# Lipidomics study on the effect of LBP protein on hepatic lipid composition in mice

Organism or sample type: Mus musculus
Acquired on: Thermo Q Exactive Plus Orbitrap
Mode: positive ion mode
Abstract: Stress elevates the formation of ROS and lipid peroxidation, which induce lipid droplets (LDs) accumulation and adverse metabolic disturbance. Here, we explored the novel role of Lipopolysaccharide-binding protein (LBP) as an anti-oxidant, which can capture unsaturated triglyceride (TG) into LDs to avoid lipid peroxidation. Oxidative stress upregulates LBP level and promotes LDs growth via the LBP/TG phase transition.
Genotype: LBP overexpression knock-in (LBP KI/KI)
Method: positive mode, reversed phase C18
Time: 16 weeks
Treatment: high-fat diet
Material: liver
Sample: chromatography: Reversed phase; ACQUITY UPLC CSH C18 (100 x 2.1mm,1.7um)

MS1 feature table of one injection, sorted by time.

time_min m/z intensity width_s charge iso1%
10.90 366.867 7.6e4 25 - -
10.92 641.518 7.6e5 7 1 47
10.92 508.584 5.5e5 8 1 41
10.92 731.487 4.8e5 5 - -
10.92 314.279 3.1e5 10 - -
10.92 725.470 1.5e5 5 - -
10.92 721.458 1.4e5 5 - -
10.92 239.202 1.1e5 101 - -
10.92 350.894 7.9e4 25 - -
10.95 601.483 2.8e5 7 - -
10.95 596.528 2.1e5 5 - -
10.95 804.555 1.5e5 10 - -
10.95 278.895 1.0e5 25 - -
10.95 345.899 8.1e4 22 - -
10.95 265.005 7.5e4 28 - -
10.95 408.370 7.3e4 28 - -
10.97 874.790 1.5e6 5 1 63
10.97 796.625 1.0e6 7 1 49
10.97 705.489 8.9e5 8 1 48
10.97 712.591 6.1e5 8 1 50
10.97 848.774 5.3e5 5 1 50
10.97 903.824 5.2e5 5 - -
10.97 900.805 4.5e5 5 - -
10.97 872.774 4.2e5 5 1 60
10.97 846.757 1.6e5 7 - -
10.97 906.847 1.4e5 11 - -
10.97 822.642 1.1e5 5 - -
10.99 772.624 2.4e5 10 1 51
10.99 796.304 2.1e5 5 - -
10.99 452.397 7.9e4 29 - -
10.99 275.279 7.9e4 22 - -
11.01 794.574 2.4e6 7 1 48
11.01 774.321 1.5e6 7 1 33
11.01 791.348 5.0e5 5 1 33
11.01 838.541 2.9e5 7 - -
11.01 664.462 2.5e5 11 - -
11.01 236.169 1.1e5 19 - -
11.01 492.407 9.7e4 70 - -
11.01 290.270 9.5e4 22 - -
11.01 394.355 9.0e4 25 - -
